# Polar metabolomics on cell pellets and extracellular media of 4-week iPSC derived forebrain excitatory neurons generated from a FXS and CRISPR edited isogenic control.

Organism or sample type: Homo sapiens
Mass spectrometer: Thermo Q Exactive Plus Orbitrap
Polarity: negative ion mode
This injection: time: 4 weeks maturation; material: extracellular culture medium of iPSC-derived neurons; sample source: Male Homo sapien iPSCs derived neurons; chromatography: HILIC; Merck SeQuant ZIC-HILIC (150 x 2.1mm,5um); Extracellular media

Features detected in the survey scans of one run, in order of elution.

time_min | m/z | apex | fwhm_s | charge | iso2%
3.25 | 215.009 | 1.2e5 | 66 | - | -
3.25 | 214.109 | 1.0e5 | 13 | - | -
3.25 | 199.081 | 9.1e4 | 7 | - | -
3.27 | 82.945 | 3.4e5 | 14 | - | -
3.30 | 460.063 | 1.2e5 | 17 | 1 | -
3.30 | 194.905 | 9.3e4 | 9 | - | -
3.33 | 313.098 | 1.3e5 | 13 | - | -
3.37 | 181.072 | 1.5e5 | 9 | - | -
3.37 | 166.025 | 1.3e5 | 4 | - | -
3.37 | 112.014 | 1.1e5 | 6 | - | -
3.37 | 122.043 | 9.5e4 | 19 | - | -
3.39 | 106.043 | 2.7e5 | 14 | - | -
3.39 | 106.048 | 2.4e5 | 11 | - | -
3.39 | 106.043 | 2.3e5 | 7 | - | -
3.39 | 144.043 | 1.5e5 | 7 | - | -
3.39 | 135.970 | 1.4e5 | 77 | - | -
3.39 | 208.062 | 1.4e5 | 7 | - | -
3.39 | 190.081 | 1.4e5 | 6 | - | -
3.39 | 173.065 | 1.3e5 | 10 | - | -
3.39 | 99.008 | 1.3e5 | 10 | - | -
3.39 | 154.025 | 1.1e5 | 6 | - | -
3.39 | 129.030 | 1.0e5 | 6 | - | -
3.42 | 229.092 | 9.0e4 | 4 | - | -
3.47 | 106.036 | 3.4e5 | 11 | - | -
3.47 | 82.048 | 1.9e5 | 9 | - | -
3.47 | 195.052 | 1.9e5 | 6 | - | -
3.47 | 96.019 | 1.8e5 | 14 | - | -
3.47 | 126.066 | 1.7e5 | 19 | - | -
3.47 | 165.066 | 1.6e5 | 9 | - | -
3.47 | 139.070 | 1.5e5 | 9 | - | -
3.47 | 194.093 | 1.3e5 | 6 | - | -
3.47 | 229.120 | 1.0e5 | 4 | - | -
3.47 | 261.111 | 8.9e4 | 10 | - | -
3.49 | 73.028 | 2.0e5 | 89 | - | -
3.49 | 205.109 | 1.8e5 | 13 | - | -
3.49 | 217.109 | 1.4e5 | 11 | - | -
3.49 | 178.025 | 1.3e5 | 10 | - | -
3.49 | 113.023 | 1.3e5 | 9 | - | -
3.49 | 102.055 | 1.3e5 | 83 | - | -
3.49 | 140.034 | 1.2e5 | 7 | - | -
3.49 | 234.063 | 1.0e5 | 4 | - | -
3.51 | 176.046 | 7.4e5 | 24 | - | -
3.51 | 135.038 | 3.7e5 | 23 | - | -
3.51 | 124.059 | 2.6e5 | 24 | - | -
3.51 | 168.077 | 2.6e5 | 23 | - | -
3.51 | 199.081 | 2.6e5 | 23 | - | -
3.51 | 72.008 | 2.3e5 | 36 | - | -
3.51 | 77.013 | 1.8e5 | 6 | - | -
3.51 | 174.086 | 1.8e5 | 24 | - | -
3.51 | 174.049 | 1.7e5 | 9 | - | -
3.51 | 207.052 | 1.6e5 | 14 | - | -
3.51 | 233.068 | 1.6e5 | 6 | - | -
3.51 | 163.050 | 1.6e5 | 17 | - | -
3.51 | 222.099 | 1.2e5 | 10 | - | -
3.51 | 224.069 | 9.0e4 | 4 | - | -
3.51 | 307.107 | 8.5e4 | 4 | - | -
3.51 | 228.100 | 8.5e4 | 4 | - | -
3.54 | 468.129 | 5.4e5 | 3 | 1 | -
3.54 | 95.060 | 5.0e5 | 24 | - | -
3.54 | 218.068 | 4.5e5 | 23 | - | -
3.54 | 168.041 | 3.7e5 | 10 | - | -
3.54 | 125.071 | 3.4e5 | 26 | - | -
3.54 | 116.927 | 3.2e5 | 16 | - | -
3.54 | 72.992 | 3.0e5 | 24 | - | -
3.54 | 153.066 | 2.9e5 | 26 | - | -
3.54 | 220.084 | 2.8e5 | 7 | - | -
3.54 | 139.014 | 2.6e5 | 24 | - | -
3.54 | 162.959 | 2.4e5 | 14 | - | -
3.54 | 84.044 | 2.2e5 | 26 | - | -
3.54 | 156.041 | 2.2e5 | 23 | - | -
3.54 | 166.025 | 2.0e5 | 11 | - | -
3.54 | 80.024 | 2.0e5 | 6 | - | -
3.54 | 112.014 | 1.8e5 | 11 | - | -
3.54 | 130.050 | 1.7e5 | 9 | - | -
3.54 | 185.070 | 1.7e5 | 14 | - | -
3.54 | 167.045 | 1.6e5 | 17 | - | -
3.54 | 235.083 | 1.4e5 | 4 | - | -
3.54 | 254.080 | 1.1e5 | 4 | - | -
3.54 | 225.053 | 1.1e5 | 4 | - | -
3.54 | 223.083 | 1.0e5 | 4 | - | -
3.56 | 164.071 | 2.2e5 | 168 | - | -
3.59 | 135.044 | 2.0e5 | 7 | - | -
3.59 | 274.095 | 8.5e4 | 4 | - | -
3.61 | 147.075 | 1.9e5 | 24 | - | -
3.61 | 299.127 | 1.4e5 | 4 | - | -
3.61 | 260.115 | 1.3e5 | 9 | - | -
3.61 | 248.115 | 1.1e5 | 4 | - | -
3.61 | 265.096 | 1.0e5 | 4 | - | -
3.61 | 258.111 | 1.0e5 | 4 | - | -
3.61 | 255.064 | 9.4e4 | 4 | - | -
3.61 | 238.093 | 9.2e4 | 4 | - | -
3.61 | 234.078 | 9.1e4 | 4 | - | -
3.61 | 256.103 | 9.1e4 | 4 | - | -
3.61 | 229.109 | 9.1e4 | 14 | - | -
3.61 | 321.122 | 9.0e4 | 20 | - | -
3.61 | 263.077 | 1.6e5 | 26 | - | -
3.66 | 229.084 | 7.6e5 | 5 | 1 | -
3.66 | 122.071 | 7.6e5 | 23 | - | -
3.66 | 177.041 | 7.6e5 | 23 | - | -
3.66 | 97.003 | 7.5e5 | 23 | - | -
3.66 | 100.998 | 7.5e5 | 17 | - | -
3.66 | 162.030 | 7.5e5 | 23 | - | -
3.66 | 199.073 | 7.5e5 | 10 | - | -
3.66 | 226.073 | 7.4e5 | 5 | - | -
3.66 | 182.047 | 7.3e5 | 21 | - | -
3.66 | 176.057 | 7.1e5 | 23 | - | -
3.66 | 203.057 | 7.0e5 | 23 | - | -
3.66 | 223.074 | 6.7e5 | 5 | - | -
3.66 | 242.105 | 6.7e5 | 5 | - | -
3.66 | 149.035 | 6.6e5 | 23 | - | -
3.66 | 241.084 | 6.6e5 | 6 | - | -
3.66 | 115.029 | 6.6e5 | 23 | - | -
3.66 | 189.041 | 6.3e5 | 17 | - | -
3.66 | 224.094 | 6.2e5 | 6 | - | -
3.66 | 252.100 | 6.1e5 | 6 | 1 | -
3.66 | 227.105 | 6.0e5 | 5 | - | -
3.66 | 144.019 | 5.9e5 | 10 | - | -
3.66 | 218.104 | 5.9e5 | 23 | - | -
3.66 | 201.089 | 5.9e5 | 23 | - | -
3.66 | 232.084 | 5.7e5 | 6 | - | -
3.66 | 240.089 | 5.7e5 | 5 | - | -
3.66 | 153.030 | 5.7e5 | 19 | - | -
3.66 | 170.046 | 5.7e5 | 23 | - | -
3.66 | 172.051 | 5.7e5 | 23 | - | -
3.66 | 84.027 | 5.6e5 | 26 | - | -
3.66 | 213.078 | 5.4e5 | 23 | - | -
3.66 | 180.077 | 5.3e5 | 23 | - | -
3.66 | 217.073 | 5.3e5 | 10 | - | -
3.66 | 146.046 | 5.3e5 | 9 | - | -
3.66 | 251.105 | 5.2e5 | 6 | - | -
3.66 | 190.062 | 5.1e5 | 23 | - | -
3.66 | 94.040 | 5.1e5 | 23 | - | -
3.66 | 154.061 | 5.1e5 | 23 | - | -
3.66 | 112.039 | 5.0e5 | 29 | - | -
3.66 | 79.029 | 5.0e5 | 24 | - | -
3.66 | 197.083 | 4.9e5 | 23 | - | -
3.66 | 141.066 | 4.9e5 | 7 | - | -
3.66 | 93.044 | 4.8e5 | 24 | - | -
3.66 | 253.085 | 4.8e5 | 6 | - | -
3.66 | 219.088 | 4.8e5 | 21 | - | -
3.66 | 119.035 | 4.8e5 | 23 | - | -
3.66 | 244.084 | 4.7e5 | 5 | - | -
3.66 | 84.019 | 4.7e5 | 9 | - | -
3.66 | 126.030 | 4.7e5 | 19 | - | -
3.66 | 137.071 | 4.6e5 | 24 | - | -
3.66 | 212.057 | 4.6e5 | 24 | - | -
3.66 | 178.073 | 4.5e5 | 9 | - | -
3.66 | 282.111 | 4.5e5 | 6 | - | -
3.66 | 108.032 | 4.5e5 | 24 | - | -
3.66 | 227.068 | 4.5e5 | 6 | - | -
3.66 | 230.068 | 4.4e5 | 5 | - | -
3.66 | 141.020 | 4.3e5 | 9 | - | -
3.66 | 174.041 | 4.3e5 | 9 | - | -
3.66 | 119.048 | 4.2e5 | 23 | - | -
3.66 | 215.068 | 4.2e5 | 9 | - | -
3.66 | 269.116 | 4.2e5 | 6 | - | -
3.66 | 267.100 | 4.1e5 | 6 | - | -
3.66 | 187.098 | 4.1e5 | 23 | - | -
3.66 | 116.034 | 4.1e5 | 24 | - | -
3.66 | 126.019 | 4.0e5 | 24 | - | -
3.66 | 141.030 | 4.0e5 | 24 | - | -
3.66 | 220.084 | 4.0e5 | 5 | - | -
3.66 | 100.003 | 3.9e5 | 24 | - | -
3.66 | 155.045 | 3.9e5 | 23 | - | -
3.66 | 179.093 | 3.8e5 | 23 | - | -
3.66 | 278.116 | 3.8e5 | 7 | - | -
3.66 | 180.041 | 3.8e5 | 9 | - | -
3.66 | 264.101 | 3.8e5 | 6 | - | -
3.66 | 149.082 | 3.7e5 | 23 | - | -
3.66 | 217.084 | 3.7e5 | 23 | - | -
3.66 | 226.109 | 3.7e5 | 6 | - | -
3.66 | 181.051 | 3.7e5 | 23 | - | -
3.66 | 259.095 | 3.7e5 | 3 | - | -
3.66 | 257.116 | 3.6e5 | 6 | - | -
3.66 | 266.116 | 3.6e5 | 10 | - | -
3.66 | 170.072 | 3.6e5 | 23 | - | -
3.66 | 207.088 | 3.5e5 | 24 | - | -
3.66 | 246.100 | 3.5e5 | 6 | - | -
3.66 | 96.044 | 3.5e5 | 24 | - | -
3.66 | 214.109 | 3.5e5 | 21 | - | -
3.66 | 192.077 | 3.5e5 | 23 | - | -
3.66 | 215.105 | 3.4e5 | 9 | - | -
3.66 | 174.030 | 3.4e5 | 9 | - | -
3.66 | 182.056 | 3.4e5 | 9 | - | -
3.66 | 216.052 | 3.4e5 | 23 | - | -
3.66 | 197.058 | 3.4e5 | 23 | - | -
3.66 | 164.057 | 3.3e5 | 9 | - | -
3.66 | 194.056 | 3.3e5 | 17 | - | -
3.66 | 204.052 | 3.2e5 | 14 | - | -
3.66 | 167.057 | 3.2e5 | 20 | - | -
3.66 | 85.003 | 3.2e5 | 17 | - | -
3.66 | 240.100 | 3.2e5 | 6 | - | -
3.66 | 129.045 | 3.1e5 | 23 | - | -
3.66 | 235.074 | 3.1e5 | 3 | - | -
3.66 | 253.121 | 3.1e5 | 5 | - | -
3.66 | 271.095 | 3.0e5 | 6 | - | -
3.66 | 231.100 | 3.0e5 | 6 | - | -
3.66 | 199.098 | 3.0e5 | 24 | - | -
3.66 | 206.068 | 3.0e5 | 21 | - | -
3.66 | 281.116 | 3.0e5 | 5 | - | -
3.66 | 176.093 | 3.0e5 | 7 | - | -
3.66 | 195.067 | 3.0e5 | 24 | - | -
3.66 | 231.089 | 3.0e5 | 7 | - | -
3.66 | 192.088 | 3.0e5 | 10 | - | -
3.66 | 242.068 | 3.0e5 | 3 | - | -
3.66 | 239.069 | 3.0e5 | 3 | - | -
3.66 | 256.084 | 3.0e5 | 4 | - | -
3.66 | 249.089 | 2.9e5 | 6 | - | -
3.66 | 139.061 | 2.9e5 | 19 | - | -
3.66 | 221.068 | 2.9e5 | 3 | - | -
3.66 | 258.100 | 2.9e5 | 5 | - | -
3.66 | 294.111 | 2.9e5 | 7 | - | -
3.66 | 268.096 | 2.9e5 | 6 | - | -
3.66 | 226.084 | 2.8e5 | 4 | - | -
3.66 | 96.032 | 2.8e5 | 23 | - | -
3.66 | 137.058 | 2.7e5 | 6 | - | -
3.66 | 257.080 | 2.7e5 | 5 | - | -
3.66 | 241.121 | 2.7e5 | 5 | - | -
3.66 | 127.014 | 2.6e5 | 26 | - | -
3.66 | 207.052 | 2.5e5 | 7 | - | -
3.66 | 238.085 | 2.5e5 | 9 | - | -
3.66 | 215.057 | 2.4e5 | 10 | - | -
3.66 | 245.116 | 2.4e5 | 6 | - | -
3.66 | 308.127 | 2.4e5 | 4 | - | -
3.66 | 229.073 | 2.4e5 | 5 | - | -
3.66 | 273.111 | 2.3e5 | 5 | - | -
3.66 | 283.095 | 2.3e5 | 4 | - | -
3.66 | 280.096 | 2.3e5 | 10 | - | -
3.66 | 265.121 | 2.3e5 | 3 | - | -
3.66 | 238.073 | 2.3e5 | 6 | - | -
3.66 | 112.998 | 2.3e5 | 11 | - | -
3.66 | 250.085 | 2.3e5 | 9 | - | -
3.66 | 244.120 | 2.2e5 | 17 | - | -
3.66 | 248.079 | 2.2e5 | 6 | - | -
3.66 | 254.116 | 2.1e5 | 6 | - | -
3.66 | 217.109 | 2.1e5 | 9 | - | -
3.66 | 296.127 | 2.1e5 | 10 | - | -
3.66 | 245.079 | 2.1e5 | 5 | - | -
3.66 | 254.105 | 2.0e5 | 10 | - | -
3.66 | 283.132 | 2.0e5 | 9 | - | -
3.66 | 292.096 | 2.0e5 | 4 | - | -
3.66 | 271.132 | 2.0e5 | 6 | - | -
3.66 | 178.025 | 2.0e5 | 7 | - | -
3.66 | 305.127 | 2.0e5 | 6 | - | -
3.66 | 285.111 | 2.0e5 | 17 | - | -
3.66 | 238.110 | 1.9e5 | 7 | - | -
3.66 | 291.112 | 1.9e5 | 6 | - | -
3.66 | 77.013 | 1.9e5 | 6 | - | -
3.66 | 279.100 | 1.9e5 | 6 | - | -
3.66 | 232.120 | 1.9e5 | 7 | - | -
3.66 | 260.079 | 1.9e5 | 4 | - | -
3.66 | 129.029 | 1.9e5 | 16 | - | -
3.66 | 265.085 | 1.8e5 | 7 | - | -
3.66 | 252.090 | 1.8e5 | 4 | - | -
3.66 | 209.067 | 1.8e5 | 16 | - | -
3.66 | 236.094 | 1.8e5 | 6 | - | -
3.66 | 266.080 | 1.8e5 | 4 | - | -
3.66 | 269.080 | 1.7e5 | 7 | - | -
3.66 | 263.105 | 1.7e5 | 10 | - | -
3.66 | 224.058 | 1.7e5 | 7 | - | -
3.66 | 272.116 | 1.7e5 | 4 | - | -
3.66 | 312.122 | 1.7e5 | 4 | - | -
3.66 | 192.052 | 1.7e5 | 6 | - | -
3.66 | 247.095 | 1.7e5 | 4 | - | -
3.66 | 256.121 | 1.6e5 | 7 | - | -
3.66 | 279.111 | 1.6e5 | 7 | - | -
3.66 | 298.106 | 1.6e5 | 7 | - | -
3.66 | 262.085 | 1.6e5 | 4 | - | -
3.66 | 228.053 | 1.6e5 | 4 | - | -
3.66 | 293.127 | 1.6e5 | 7 | - | -
3.66 | 126.055 | 1.6e5 | 63 | - | -
3.66 | 306.111 | 1.5e5 | 4 | - | -
3.66 | 234.063 | 1.5e5 | 4 | - | -
3.66 | 276.101 | 1.5e5 | 20 | - | -
3.66 | 286.106 | 1.5e5 | 4 | - | -
3.66 | 233.104 | 1.5e5 | 10 | - | -
3.66 | 223.083 | 1.5e5 | 4 | - | -
3.66 | 284.127 | 1.4e5 | 21 | - | -
3.66 | 242.080 | 1.4e5 | 4 | - | -
3.68 | 135.019 | 6.6e5 | 23 | - | -
3.68 | 117.045 | 6.3e5 | 7 | - | -
3.68 | 115.050 | 5.3e5 | 24 | - | -
3.68 | 187.073 | 4.1e5 | 23 | - | -
3.68 | 152.082 | 3.0e5 | 23 | - | -
3.68 | 112.003 | 2.7e5 | 9 | - | -
3.68 | 85.039 | 2.3e5 | 26 | - | -
3.68 | 234.100 | 2.0e5 | 10 | - | -
3.68 | 208.062 | 1.9e5 | 13 | - | -
3.68 | 178.098 | 1.7e5 | 21 | - | -
3.68 | 101.982 | 1.4e5 | 7 | - | -
3.68 | 297.111 | 9.8e4 | 14 | - | -
3.68 | 297.244 | 8.5e4 | 99 | - | -
3.70 | 121.028 | 3.6e5 | 10 | - | -
3.70 | 222.078 | 2.7e5 | 6 | - | -
3.70 | 270.111 | 2.6e5 | 9 | - | -
3.70 | 256.095 | 1.8e5 | 6 | - | -
3.70 | 280.132 | 1.5e5 | 10 | - | -
3.70 | 290.116 | 1.5e5 | 7 | 1 | -
3.70 | 117.055 | 1.4e5 | 23 | - | -
3.70 | 292.132 | 1.2e5 | 17 | - | -
3.70 | 126.066 | 1.1e5 | 14 | - | -
3.70 | 242.116 | 1.0e5 | 4 | - | -
3.70 | 310.143 | 1.0e5 | 6 | - | -
3.70 | 287.127 | 1.0e5 | 6 | - | -
3.70 | 304.132 | 1.0e5 | 4 | - | -
3.70 | 270.100 | 9.7e4 | 9 | - | -
3.70 | 240.108 | 9.4e4 | 4 | - | -
3.70 | 324.122 | 9.1e4 | 10 | - | -
3.73 | 345.127 | 3.0e5 | 7 | 1 | -
3.75 | 144.066 | 3.6e5 | 27 | - | -
3.75 | 130.050 | 1.1e5 | 32 | - | -
3.75 | 131.090 | 8.7e4 | 6 | - | -
3.78 | 215.009 | 9.5e4 | 20 | - | -
3.80 | 166.050 | 2.8e5 | 19 | - | -
3.80 | 138.055 | 1.6e5 | 17 | - | -
3.80 | 165.066 | 9.4e4 | 7 | - | -
3.82 | 116.927 | 1.9e5 | 89 | - | -
3.82 | 143.070 | 1.3e5 | 70 | - | -
3.82 | 154.086 | 8.8e4 | 19 | - | -
3.85 | 113.023 | 1.5e5 | 56 | - | -
3.85 | 255.089 | 9.2e4 | 19 | - | -
3.87 | 204.066 | 1.2e5 | 16 | - | -
3.87 | 145.059 | 8.5e4 | 10 | - | -
3.87 | 178.098 | 8.5e4 | 9 | - | -
3.90 | 117.020 | 5.6e5 | 7 | - | -
3.90 | 186.067 | 1.2e5 | 13 | - | -
3.90 | 93.027 | 1.2e5 | 7 | - | -
3.90 | 206.068 | 1.2e5 | 14 | - | -
3.90 | 204.052 | 1.1e5 | 9 | - | -
3.90 | 273.111 | 1.0e5 | 4 | - | -
3.90 | 256.084 | 1.0e5 | 4 | - | -
3.90 | 167.045 | 8.5e4 | 6 | - | -
3.94 | 224.104 | 3.7e5 | 27 | - | -
3.94 | 121.028 | 3.5e5 | 12 | - | -
3.94 | 136.990 | 1.8e5 | 16 | - | -
3.99 | 194.905 | 1.0e5 | 12 | - | -
3.99 | 103.998 | 8.6e4 | 9 | - | -
4.06 | 117.020 | 6.7e5 | 6 | - | -
4.06 | 152.046 | 6.6e5 | 6 | - | -
4.06 | 140.046 | 4.4e5 | 14 | - | -
4.06 | 79.029 | 3.5e5 | 13 | - | -
4.06 | 148.062 | 3.3e5 | 14 | - | -
4.06 | 100.998 | 3.2e5 | 13 | - | -
4.06 | 119.035 | 2.4e5 | 14 | - | -
4.06 | 141.030 | 2.4e5 | 13 | - | -
4.06 | 123.030 | 2.1e5 | 13 | - | -
4.06 | 139.061 | 1.9e5 | 13 | - | -
4.06 | 178.073 | 1.9e5 | 12 | - | -
4.06 | 121.003 | 1.8e5 | 13 | - | -
4.06 | 168.041 | 1.7e5 | 14 | - | -
4.06 | 141.020 | 1.6e5 | 4 | - | -
4.06 | 93.019 | 1.6e5 | 7 | - | -
4.06 | 206.068 | 1.5e5 | 13 | - | -
4.06 | 96.019 | 1.5e5 | 12 | - | -
4.06 | 92.013 | 1.4e5 | 14 | - | -
4.06 | 186.041 | 1.4e5 | 13 | - | -
4.06 | 180.041 | 1.3e5 | 13 | - | -
4.06 | 197.058 | 1.3e5 | 13 | - | -
4.06 | 179.093 | 1.3e5 | 25 | - | -
4.06 | 160.087 | 1.3e5 | 13 | - | -
4.06 | 188.082 | 1.3e5 | 16 | - | -
4.06 | 199.081 | 1.1e5 | 20 | - | -
4.06 | 194.056 | 1.1e5 | 23 | - | -
4.06 | 103.029 | 1.1e5 | 4 | - | -
4.06 | 148.014 | 1.0e5 | 12 | - | -
4.06 | 128.071 | 9.9e4 | 24 | - | -
4.06 | 174.030 | 9.7e4 | 20 | - | -
4.06 | 170.072 | 9.7e4 | 20 | - | -
4.06 | 145.059 | 9.1e4 | 16 | - | -
4.06 | 233.068 | 8.9e4 | 4 | - | -
4.07 | 234.100 | 1.1e5 | 14 | - | -
4.09 | 76.003 | 6.6e5 | 13 | - | -
4.09 | 104.024 | 4.6e5 | 12 | - | -
4.09 | 115.014 | 4.0e5 | 12 | - | -
4.09 | 137.046 | 3.7e5 | 13 | - | -
4.09 | 97.003 | 3.5e5 | 13 | - | -
4.09 | 153.030 | 2.7e5 | 14 | - | -
4.09 | 121.028 | 2.7e5 | 6 | - | -
4.09 | 229.084 | 2.6e5 | 6 | - | -
4.09 | 232.084 | 2.4e5 | 6 | - | -
4.09 | 164.057 | 1.8e5 | 12 | - | -
4.09 | 123.038 | 1.5e5 | 12 | - | -
4.09 | 167.045 | 1.0e5 | 17 | - | -
4.09 | 169.061 | 9.6e4 | 6 | - | -
4.09 | 156.066 | 9.1e4 | 14 | - | -
4.14 | 76.987 | 7.0e5 | 12 | - | -
4.14 | 160.062 | 6.0e5 | 12 | - | -
4.14 | 117.020 | 5.8e5 | 9 | - | -
4.14 | 228.089 | 4.4e5 | 9 | - | -
4.14 | 243.100 | 3.4e5 | 3 | - | -
4.14 | 84.019 | 3.3e5 | 12 | - | -
4.14 | 241.084 | 2.8e5 | 8 | - | -
4.14 | 106.044 | 2.6e5 | 14 | - | -
4.14 | 255.100 | 2.5e5 | 9 | - | -
4.14 | 146.046 | 2.3e5 | 16 | - | -
4.14 | 227.105 | 2.2e5 | 3 | 1 | -
4.14 | 242.105 | 2.2e5 | 9 | - | -
4.14 | 124.014 | 2.0e5 | 12 | - | -
4.14 | 252.100 | 2.0e5 | 3 | - | -
4.14 | 223.074 | 1.9e5 | 9 | - | -
